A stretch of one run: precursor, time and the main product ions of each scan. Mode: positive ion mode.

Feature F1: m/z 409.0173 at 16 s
m/z | height [%]
---: | ---:
96.883 | 4
98.881 | 5
158.982 | 5
175.994 | 7
176.952 | 5
186.838 | 8
349.041 | 16
409.016 | 100

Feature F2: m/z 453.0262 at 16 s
m/z | height [%]
---: | ---:
82.914 | 2
161.987 | 2
163.963 | 2
164.863 | 7
180.832 | 2
186.836 | 4
196.782 | 2
209.968 | 2
244.771 | 2
302.707 | 2
393.049 | 13
394.043 | 4
453.027 | 100

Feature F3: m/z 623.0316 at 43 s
m/z | height [%]
---: | ---:
415.975 | 20
455.982 | 22
539.999 | 100
623.033 | 95

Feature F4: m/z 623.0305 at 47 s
m/z | height [%]
---: | ---:
478.001 | 18
540.005 | 49
558.022 | 19
623.027 | 100

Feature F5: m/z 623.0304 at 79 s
m/z | height [%]
---: | ---:
102.059 | 37
126.015 | 17
278.877 | 25
351.962 | 15
370.952 | 27
386.835 | 23
392.024 | 14
413.992 | 22
414.749 | 21
415.981 | 18
433.981 | 14
456.001 | 15
458.874 | 18
474.796 | 20
477.983 | 67
478.991 | 20
479.030 | 17
540.005 | 100
558.059 | 20
579.151 | 14
623.030 | 70

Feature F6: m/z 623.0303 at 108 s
m/z | height [%]
---: | ---:
225.046 | 16
259.131 | 27
289.935 | 18
344.881 | 18
352.945 | 22
378.875 | 16
393.978 | 17
405.917 | 24
412.855 | 26
415.968 | 22
422.831 | 27
437.793 | 21
455.988 | 50
526.490 | 18
540.000 | 100
541.036 | 18
623.024 | 69

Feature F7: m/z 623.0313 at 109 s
m/z | height [%]
---: | ---:
127.992 | 16
145.044 | 13
202.979 | 16
280.831 | 13
292.918 | 10
312.956 | 11
331.953 | 29
351.962 | 9
354.930 | 12
372.012 | 17
408.983 | 9
415.968 | 15
432.931 | 11
455.979 | 29
456.055 | 12
475.981 | 10
480.798 | 10
536.840 | 10
540.008 | 54
558.022 | 36
558.112 | 10
600.761 | 11
602.011 | 11
623.027 | 100

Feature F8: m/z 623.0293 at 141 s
m/z | height [%]
---: | ---:
274.880 | 14
292.923 | 12
333.956 | 13
353.917 | 11
393.966 | 15
400.411 | 10
413.978 | 13
415.964 | 11
416.015 | 28
417.986 | 11
441.860 | 11
455.986 | 11
465.216 | 12
475.994 | 36
477.992 | 16
494.008 | 13
518.020 | 10
540.007 | 100
540.995 | 10
558.004 | 18
559.196 | 10
623.027 | 50

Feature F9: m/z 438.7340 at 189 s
m/z | height [%]
---: | ---:
86.099 | 55
115.092 | 84
116.072 | 51
157.061 | 75
166.085 | 50
186.123 | 53
195.112 | 47
226.114 | 59
227.113 | 76
230.151 | 49
231.124 | 68
235.139 | 46
240.141 | 71
251.115 | 53
262.007 | 51
266.116 | 63
270.116 | 65
271.127 | 71
293.116 | 52
294.177 | 46
295.928 | 81
299.083 | 52
308.150 | 45
317.168 | 75
326.704 | 100
327.085 | 47
327.879 | 45
336.167 | 46
356.155 | 60
358.938 | 66
388.149 | 45
390.734 | 76
407.253 | 59
427.742 | 59

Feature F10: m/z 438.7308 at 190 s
m/z | height [%]
---: | ---:
120.080 | 54
121.081 | 41
127.082 | 43
129.102 | 40
164.922 | 42
172.108 | 41
191.081 | 39
197.040 | 52
197.104 | 61
199.140 | 58
206.124 | 78
208.072 | 42
212.118 | 43
212.153 | 66
229.150 | 63
235.119 | 37
241.136 | 39
245.133 | 45
250.129 | 47
264.115 | 100
265.126 | 49
306.143 | 47
309.027 | 40
312.136 | 39
321.111 | 38
321.714 | 94
341.194 | 38
342.173 | 38
343.184 | 45
351.936 | 44
368.204 | 42
369.220 | 45
380.195 | 64
387.831 | 55
408.912 | 71
411.500 | 54

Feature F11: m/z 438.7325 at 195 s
m/z | height [%]
---: | ---:
98.062 | 44
116.068 | 100
118.088 | 40
120.086 | 86
165.055 | 29
181.093 | 41
185.163 | 28
195.076 | 31
203.142 | 29
211.180 | 30
212.138 | 29
215.084 | 30
215.150 | 34
226.115 | 54
227.117 | 41
228.101 | 53
245.124 | 65
256.132 | 28
266.856 | 32
280.917 | 36
308.018 | 32
314.090 | 43
335.652 | 38
342.172 | 32
348.990 | 29
349.196 | 32
355.033 | 32
366.141 | 29
372.181 | 37
377.119 | 33
380.869 | 53
392.250 | 40
406.247 | 34
425.726 | 52
429.190 | 33
435.817 | 31

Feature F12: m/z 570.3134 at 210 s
m/z | height [%]
---: | ---:
120.065 | 6
136.084 | 10
141.105 | 8
171.091 | 7
172.072 | 11
182.086 | 10
187.145 | 8
199.174 | 8
201.118 | 9
205.096 | 13
217.112 | 7
227.168 | 8
229.155 | 10
243.165 | 7
257.170 | 9
266.119 | 13
279.960 | 13
285.085 | 8
287.946 | 8
288.079 | 7
311.137 | 7
322.876 | 8
330.147 | 8
346.084 | 9
357.223 | 8
398.840 | 7
398.894 | 7
407.139 | 10
432.887 | 11
434.124 | 7
443.106 | 7
467.704 | 9
479.999 | 7
486.255 | 8
538.654 | 7
570.315 | 100

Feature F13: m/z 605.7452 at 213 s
m/z | height [%]
---: | ---:
84.046 | 3
89.060 | 10
133.085 | 60
134.092 | 6
177.111 | 43
178.119 | 4
187.119 | 3
219.118 | 5
221.138 | 14
223.155 | 4
229.123 | 4
229.152 | 18
229.194 | 3
230.077 | 4
265.161 | 12
283.174 | 8
307.180 | 3
309.185 | 8
361.219 | 4
371.230 | 11
379.672 | 3
397.244 | 6
415.244 | 4
492.603 | 4
503.300 | 6
536.222 | 3
538.038 | 3
544.594 | 5
546.126 | 4
547.342 | 7
570.192 | 5
591.355 | 100
592.358 | 18
593.359 | 4
597.248 | 4
603.613 | 4

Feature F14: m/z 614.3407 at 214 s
m/z | height [%]
---: | ---:
96.046 | 15
139.083 | 18
172.109 | 13
173.132 | 19
176.997 | 23
188.078 | 15
207.104 | 15
213.091 | 15
213.151 | 18
223.157 | 13
226.124 | 17
234.112 | 17
265.133 | 16
297.093 | 14
306.846 | 13
337.166 | 15
359.675 | 15
387.656 | 15
393.207 | 14
407.239 | 18
414.266 | 15
431.218 | 15
434.316 | 18
442.945 | 15
447.758 | 17
450.276 | 20
451.666 | 15
471.573 | 29
471.735 | 17
491.021 | 15
502.903 | 18
510.251 | 15
523.283 | 20
524.677 | 14
529.337 | 14
614.340 | 100

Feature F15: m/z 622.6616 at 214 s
m/z | height [%]
---: | ---:
116.074 | 72
148.042 | 32
173.053 | 31
173.091 | 49
176.110 | 41
192.988 | 39
201.129 | 62
213.143 | 36
229.117 | 34
230.157 | 50
245.080 | 38
247.121 | 47
323.165 | 81
324.185 | 39
331.119 | 39
348.232 | 36
359.119 | 48
368.112 | 31
394.950 | 43
399.105 | 35
424.427 | 32
433.847 | 33
438.231 | 100
441.159 | 33
443.919 | 46
450.209 | 35
468.878 | 34
489.654 | 41
491.278 | 33
509.655 | 37
528.240 | 32
535.761 | 37
554.710 | 39
573.799 | 42
616.634 | 44
620.811 | 34

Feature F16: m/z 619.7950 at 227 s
m/z | height [%]
---: | ---:
84.043 | 79
116.073 | 69
186.084 | 74
190.078 | 94
215.130 | 63
246.085 | 100
268.056 | 74
272.106 | 64
302.962 | 56
320.152 | 60
337.799 | 80
338.206 | 69
347.203 | 64
384.146 | 71
406.202 | 63
438.236 | 68
449.086 | 65
472.785 | 62
477.288 | 58
484.740 | 68
489.194 | 57
490.242 | 58
492.189 | 65
499.169 | 81
507.760 | 65
517.119 | 57
532.271 | 92
544.604 | 57
551.190 | 79
562.815 | 69
569.942 | 77
577.638 | 62
581.518 | 65
612.839 | 75
617.302 | 63
617.353 | 71

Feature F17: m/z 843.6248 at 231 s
m/z | height [%]
---: | ---:
229.160 | 8
230.161 | 4
328.129 | 8
328.172 | 6
332.170 | 7
373.688 | 5
415.177 | 4
415.221 | 7
541.220 | 5
553.744 | 7
571.029 | 8
659.839 | 6
672.500 | 6
679.036 | 5
680.164 | 7
688.984 | 5
727.184 | 7
743.016 | 8
766.744 | 6
785.149 | 8
791.680 | 4
796.330 | 5
803.467 | 6
811.232 | 6
818.433 | 6
825.903 | 5
839.405 | 13
839.950 | 7
841.397 | 11
843.628 | 100

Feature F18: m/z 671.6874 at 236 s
m/z | height [%]
---: | ---:
86.099 | 18
120.081 | 86
130.067 | 49
136.076 | 73
147.044 | 17
159.091 | 100
187.082 | 20
191.120 | 35
263.140 | 74
485.297 | 27
513.284 | 25
514.295 | 21
613.351 | 19
624.317 | 19
652.285 | 17
655.482 | 20
660.499 | 16
665.697 | 28
665.894 | 22
666.094 | 31
666.296 | 15
666.501 | 22
669.101 | 59
669.302 | 82
669.505 | 39
669.899 | 28
671.695 | 34

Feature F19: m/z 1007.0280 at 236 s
m/z | height [%]
---: | ---:
184.161 | 6
263.146 | 5
309.093 | 8
639.220 | 6
694.217 | 5
734.332 | 5
807.389 | 11
829.347 | 6
843.364 | 8
856.159 | 8
872.638 | 5
874.379 | 10
890.857 | 11
911.846 | 7
922.653 | 7
941.574 | 8
960.849 | 6
990.818 | 5
1002.885 | 8
1003.271 | 5
1007.031 | 100

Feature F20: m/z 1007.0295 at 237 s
m/z | height [%]
---: | ---:
585.305 | 4
743.947 | 3
780.789 | 4
787.418 | 5
821.815 | 5
843.383 | 7
843.615 | 5
844.378 | 5
862.367 | 5
868.306 | 4
871.874 | 5
872.391 | 7
877.090 | 4
879.442 | 5
886.126 | 7
892.277 | 6
896.163 | 4
912.110 | 3
941.399 | 4
963.888 | 5
972.250 | 4
1007.028 | 100

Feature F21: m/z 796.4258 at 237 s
m/z | height [%]
---: | ---:
183.149 | 11
229.152 | 44
230.158 | 19
263.136 | 85
263.236 | 10
264.142 | 12
265.142 | 13
323.163 | 11
376.180 | 10
407.184 | 13
471.219 | 11
474.238 | 25
522.348 | 11
548.449 | 13
560.234 | 15
585.300 | 84
586.309 | 15
595.040 | 12
609.359 | 11
616.827 | 13
623.011 | 12
631.351 | 16
632.341 | 12
663.494 | 14
666.435 | 14
682.248 | 10
700.249 | 10
713.410 | 13
717.572 | 16
744.171 | 13
755.228 | 13
773.940 | 11
782.898 | 12
793.614 | 21
794.250 | 11
796.427 | 100

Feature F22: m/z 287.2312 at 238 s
m/z | height [%]
---: | ---:
109.100 | 9
127.111 | 35
128.112 | 6
139.079 | 6
154.943 | 4
170.908 | 6
174.955 | 5
184.170 | 100
185.132 | 5
185.175 | 33
216.908 | 4
221.072 | 5
245.879 | 6
248.097 | 7

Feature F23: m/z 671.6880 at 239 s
m/z | height [%]
---: | ---:
116.072 | 3
120.081 | 12
130.063 | 6
136.075 | 3
159.091 | 5
181.098 | 5
212.137 | 5
217.135 | 3
263.139 | 100
264.142 | 11
265.147 | 3
295.170 | 3
323.169 | 10
448.720 | 3
476.927 | 3
488.249 | 4
574.291 | 3
583.974 | 3
584.650 | 3
585.299 | 8
586.303 | 6
652.345 | 3
665.880 | 3
669.309 | 5
669.509 | 4
669.701 | 3
669.900 | 7
670.110 | 4

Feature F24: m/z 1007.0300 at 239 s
m/z | height [%]
---: | ---:
244.130 | 4
253.072 | 2
527.287 | 3
586.302 | 2
626.297 | 2
669.903 | 2
690.853 | 3
738.215 | 3
788.379 | 2
814.229 | 2
830.836 | 2
852.525 | 3
855.656 | 2
860.768 | 2
861.645 | 2
863.488 | 2
867.899 | 2
868.211 | 2
873.442 | 2
881.111 | 2
885.740 | 2
889.739 | 3
890.950 | 2
919.795 | 2
947.868 | 2
967.298 | 2
998.656 | 2
1004.972 | 2
1007.030 | 100

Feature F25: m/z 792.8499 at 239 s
m/z | height [%]
---: | ---:
185.130 | 7
229.155 | 100
230.153 | 7
263.140 | 31
264.136 | 5
309.212 | 9
323.157 | 6
340.150 | 8
426.201 | 5
456.182 | 5
474.244 | 10
481.286 | 5
489.174 | 5
498.680 | 5
559.235 | 5
573.306 | 5
585.303 | 29
586.302 | 7
590.012 | 7
664.861 | 8
665.848 | 6
669.073 | 7
670.776 | 5
698.744 | 5
699.254 | 12
700.272 | 6
700.306 | 6
702.835 | 5
710.687 | 5
713.891 | 5
729.304 | 5
732.756 | 6
747.276 | 5
751.912 | 6
787.372 | 12
792.861 | 7

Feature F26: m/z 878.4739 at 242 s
m/z | height [%]
---: | ---:
199.092 | 8
243.132 | 8
279.134 | 100
280.133 | 19
331.176 | 9
369.201 | 8
375.192 | 9
407.196 | 8
458.237 | 25
544.745 | 7
557.360 | 7
682.825 | 8
713.844 | 8
727.379 | 8
766.174 | 7
779.737 | 11
783.224 | 8
790.216 | 8
834.447 | 9
835.434 | 9
836.419 | 11
837.152 | 9
848.646 | 10
850.369 | 8
853.607 | 8
866.869 | 10
868.379 | 8
870.367 | 8
872.109 | 7
872.805 | 15
873.459 | 14
873.785 | 11
876.151 | 13
876.440 | 7
876.883 | 11

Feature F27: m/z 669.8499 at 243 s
m/z | height [%]
---: | ---:
86.096 | 6
237.131 | 6
252.137 | 8
263.139 | 100
263.182 | 6
264.144 | 27
295.170 | 6
323.167 | 18
375.202 | 9
426.719 | 6
448.739 | 5
450.267 | 6
471.233 | 13
472.789 | 6
476.584 | 6
497.264 | 5
505.186 | 7
510.860 | 8
547.267 | 6
569.283 | 7
573.162 | 7
574.308 | 6
584.011 | 6
585.314 | 14
586.307 | 11
609.324 | 13
611.990 | 5
622.049 | 5
662.318 | 6
662.348 | 8
663.576 | 5

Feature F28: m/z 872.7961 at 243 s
m/z | height [%]
---: | ---:
264.166 | 4
279.133 | 100
279.196 | 2
280.136 | 20
336.157 | 3
369.187 | 3
407.194 | 4
430.242 | 3
447.221 | 3
448.227 | 3
458.239 | 10
459.236 | 4
544.283 | 5
557.305 | 10
558.316 | 4
627.007 | 4
627.338 | 4
642.341 | 3
724.392 | 3
780.092 | 4
795.377 | 3
812.109 | 3
813.192 | 3
835.435 | 8
836.433 | 5
837.430 | 3
843.864 | 5
851.569 | 3
868.417 | 4
869.135 | 3
869.428 | 3
870.144 | 3
870.372 | 3
870.608 | 4
870.740 | 3
872.791 | 7

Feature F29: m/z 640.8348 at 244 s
m/z | height [%]
---: | ---:
110.071 | 8
125.033 | 9
132.102 | 10
205.107 | 10
212.141 | 8
217.132 | 7
229.154 | 10
230.154 | 7
233.126 | 11
263.136 | 100
264.133 | 12
279.180 | 13
299.166 | 8
349.024 | 10
350.958 | 7
384.220 | 7
394.219 | 7
397.221 | 9
400.186 | 8
412.181 | 8
429.652 | 7
454.268 | 8
458.242 | 7
471.004 | 9
510.108 | 8
522.886 | 7
526.712 | 8
532.873 | 9
533.360 | 9
582.239 | 10
586.306 | 12
592.279 | 12
613.303 | 11
635.345 | 9
637.843 | 9
638.044 | 10

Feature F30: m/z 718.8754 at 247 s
m/z | height [%]
---: | ---:
230.151 | 9
245.072 | 10
247.126 | 8
252.139 | 7
263.138 | 100
264.136 | 7
265.158 | 9
295.130 | 7
323.172 | 13
361.225 | 7
390.165 | 9
393.208 | 8
415.184 | 13
415.223 | 6
459.251 | 8
462.182 | 8
481.335 | 8
488.955 | 7
522.208 | 8
544.898 | 8
585.306 | 22
587.321 | 6
589.169 | 6
603.039 | 10
614.878 | 7
630.288 | 7
631.043 | 8
642.822 | 7
671.302 | 7
672.297 | 13
679.284 | 6
684.913 | 8
686.649 | 8
687.001 | 12
689.990 | 7
710.910 | 9

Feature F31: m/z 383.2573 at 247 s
m/z | height [%]
---: | ---:
83.051 | 55
84.054 | 17
85.068 | 16
97.066 | 12
109.107 | 13
113.056 | 14
143.103 | 18
144.071 | 18
158.120 | 11
158.161 | 13
160.054 | 16
163.139 | 17
172.172 | 16
195.140 | 16
198.183 | 15
208.068 | 14
211.082 | 17
212.207 | 12
246.173 | 13
256.187 | 11
268.182 | 12
271.897 | 13
274.202 | 12
275.180 | 13
288.176 | 11
300.212 | 36
304.208 | 100
304.713 | 48
305.211 | 26
305.706 | 20
318.232 | 17
319.233 | 12
340.241 | 20
346.218 | 22
359.263 | 19
383.252 | 11

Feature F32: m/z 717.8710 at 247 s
m/z | height [%]
---: | ---:
129.103 | 8
143.076 | 8
155.082 | 9
157.049 | 12
183.145 | 10
229.154 | 8
263.138 | 100
264.139 | 13
277.119 | 9
283.178 | 9
290.141 | 11
318.139 | 10
325.197 | 8
411.169 | 10
435.218 | 13
456.292 | 10
474.288 | 10
505.852 | 9
530.795 | 8
561.883 | 9
564.943 | 9
579.438 | 8
585.327 | 21
586.298 | 10
587.920 | 10
588.319 | 10
589.381 | 9
592.786 | 8
602.277 | 11
606.277 | 8
611.794 | 11
633.352 | 8
666.796 | 8
684.660 | 9
696.957 | 9
715.857 | 17

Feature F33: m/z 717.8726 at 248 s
m/z | height [%]
---: | ---:
182.076 | 4
219.132 | 5
228.108 | 4
263.139 | 100
264.138 | 18
264.199 | 6
323.167 | 5
341.104 | 7
347.984 | 5
438.728 | 5
457.259 | 5
459.323 | 6
474.249 | 5
531.302 | 5
533.304 | 7
547.862 | 5
558.943 | 5
573.314 | 5
585.299 | 21
586.316 | 11
598.387 | 4
609.325 | 4
610.308 | 5
618.248 | 5
620.302 | 5
622.003 | 6
628.880 | 9
638.244 | 4
657.345 | 5
670.316 | 5
670.396 | 5
684.328 | 4
697.617 | 5
711.620 | 5
715.766 | 7
716.287 | 7

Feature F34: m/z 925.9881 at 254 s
m/z | height [%]
---: | ---:
244.126 | 10
246.124 | 6
279.180 | 5
341.201 | 6
390.208 | 7
438.226 | 14
458.234 | 7
464.237 | 7
473.291 | 7
499.880 | 7
523.789 | 8
535.298 | 7
552.835 | 7
561.297 | 5
595.537 | 6
632.339 | 17
633.340 | 9
682.344 | 11
682.842 | 10
737.848 | 6
739.221 | 6
744.057 | 6
774.207 | 6
780.408 | 9
802.158 | 7
882.544 | 5
885.463 | 9
886.457 | 6
889.442 | 8
916.548 | 8
922.007 | 100
922.159 | 6
922.938 | 6
923.018 | 51
924.035 | 7
924.236 | 6

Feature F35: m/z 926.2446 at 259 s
m/z | height [%]
---: | ---:
244.128 | 10
268.168 | 8
279.141 | 10
280.132 | 5
325.248 | 8
331.190 | 5
439.232 | 5
463.750 | 7
522.810 | 8
523.777 | 6
536.281 | 9
557.286 | 6
632.337 | 33
654.730 | 6
703.891 | 5
720.732 | 7
728.874 | 5
741.909 | 5
749.948 | 9
769.698 | 6
779.386 | 5
779.438 | 6
794.092 | 6
796.605 | 6
799.989 | 6
818.105 | 7
818.765 | 9
867.350 | 5
892.010 | 11
892.891 | 6
892.995 | 6
915.484 | 7
922.014 | 100
922.132 | 11
923.020 | 54
924.012 | 19

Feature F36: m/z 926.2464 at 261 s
m/z | height [%]
---: | ---:
86.097 | 9
173.082 | 12
295.160 | 11
312.169 | 8
341.184 | 10
384.228 | 7
391.173 | 6
442.903 | 11
486.255 | 7
513.261 | 6
558.317 | 7
572.805 | 6
584.315 | 7
626.691 | 11
663.385 | 8
691.081 | 11
720.049 | 7
720.417 | 9
732.367 | 7
739.288 | 7
758.792 | 7
761.076 | 11
761.999 | 6
780.409 | 18
785.407 | 8
793.925 | 6
801.031 | 7
811.932 | 7
826.340 | 6
861.965 | 9
880.429 | 8
903.526 | 6
922.013 | 100
923.012 | 43
924.008 | 27
924.158 | 7

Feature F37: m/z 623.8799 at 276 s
m/z | height [%]
---: | ---:
136.076 | 4
150.028 | 4
161.096 | 4
177.111 | 6
178.926 | 6
181.105 | 4
187.147 | 14
188.144 | 5
215.140 | 4
248.157 | 6
250.116 | 4
262.132 | 5
300.891 | 4
302.193 | 4
310.211 | 4
329.153 | 4
369.258 | 4
402.657 | 5
406.845 | 4
428.236 | 6
462.162 | 5
469.825 | 4
477.978 | 4
491.958 | 5
492.250 | 6
510.245 | 4
539.998 | 6
552.804 | 4
570.173 | 7
570.685 | 4
571.350 | 4
588.891 | 4
589.362 | 5
620.390 | 6
620.818 | 4
622.028 | 100

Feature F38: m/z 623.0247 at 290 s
m/z | height [%]
---: | ---:
89.062 | 21
117.095 | 21
124.081 | 16
133.084 | 100
155.105 | 17
177.114 | 39
215.142 | 14
221.141 | 21
222.906 | 14
239.158 | 18
265.178 | 20
295.109 | 13
327.118 | 16
348.695 | 15
366.943 | 19
370.800 | 15
382.009 | 15
394.118 | 14
434.037 | 16
438.250 | 14
439.271 | 14
477.977 | 15
478.899 | 19
491.308 | 14
503.111 | 14
517.656 | 17
528.150 | 16
540.013 | 20
545.112 | 19
546.954 | 15
547.347 | 15
548.798 | 15
550.970 | 22
561.298 | 13
572.656 | 15
601.329 | 16

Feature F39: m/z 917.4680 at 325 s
m/z | height [%]
---: | ---:
243.105 | 17
253.120 | 42
365.271 | 100
366.201 | 16
366.279 | 48
384.190 | 35
434.904 | 21
566.330 | 18
634.342 | 23
665.381 | 18
671.884 | 16
678.485 | 18
680.389 | 17
730.382 | 17
736.926 | 19
777.289 | 19
777.364 | 24
777.922 | 41
778.364 | 35
786.977 | 17
791.863 | 19
807.824 | 23
816.898 | 16
861.005 | 16
869.863 | 30
882.854 | 16
896.943 | 18
907.113 | 26
912.975 | 17
913.477 | 20

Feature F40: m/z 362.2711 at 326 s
m/z | height [%]
---: | ---:
95.075 | 6
126.054 | 14
127.065 | 8
149.018 | 5
150.084 | 7
183.172 | 4
196.045 | 4
198.951 | 5
203.937 | 4
208.103 | 4
217.097 | 6
240.232 | 100
240.298 | 6
241.241 | 8
257.146 | 5
262.215 | 56
263.213 | 9
266.099 | 4
268.983 | 6
273.901 | 4
306.284 | 4
307.274 | 74
342.108 | 6

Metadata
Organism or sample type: Homo sapiens
Instrument: maXis
Study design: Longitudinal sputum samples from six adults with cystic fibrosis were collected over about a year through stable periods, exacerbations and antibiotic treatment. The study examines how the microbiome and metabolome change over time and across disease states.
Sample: clinical group: cystic fibrosis; extract: ethyl acetate and methanol; method: Bruker maXis Impact II, C18 reversed-phase LC-MS/MS; material: sputum
Data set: Longitudinal CF Sputum Samples
Tags: Cystic Fibrosis
